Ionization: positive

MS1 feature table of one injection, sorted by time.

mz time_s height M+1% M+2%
145.940 1152 4.6e1 - -
102.088 1152 4.1e0 - -
128.960 1153 3.3e1 - -
107.954 1153 2.3e1 - -
262.859 1153 1.1e1 - -
131.980 1153 4.8e0 - -
158.969 1154 6.2e1 - -
154.980 1154 9.1e0 - -
101.963 1154 6.1e0 - -
330.946 1155 2.0e0 - -
146.940 1155 1.9e1 - -
135.950 1156 3.8e1 - -
453.791 1156 7.1e0 - -
163.946 1157 1.9e1 - -
183.942 1157 2.0e0 - -
142.965 1158 1.1e1 - -
128.952 1159 3.4e1 - -
163.097 1159 1.2e1 - -
114.073 1159 8.4e0 - -
137.961 1159 4.1e0 - -
126.934 1159 3.0e0 - -
154.994 1160 7.1e0 - -
117.934 1160 4.3e1 - -
128.957 1161 4.3e1 - -
112.952 1161 7.1e0 - -
157.031 1161 5.3e0 - -
100.928 1161 1.1e1 - -
147.060 1161 5.1e0 - -
179.094 1162 4.1e0 - -
111.028 1162 1.1e1 - -
149.957 1162 1.1e1 - -
107.951 1163 1.8e1 - -
118.945 1164 3.9e1 - -
143.970 1164 2.9e1 - -
139.025 1164 1.0e1 - -
147.074 1165 2.1e0 - -
170.909 1166 3.0e0 - -
100.925 1167 5.1e0 - -
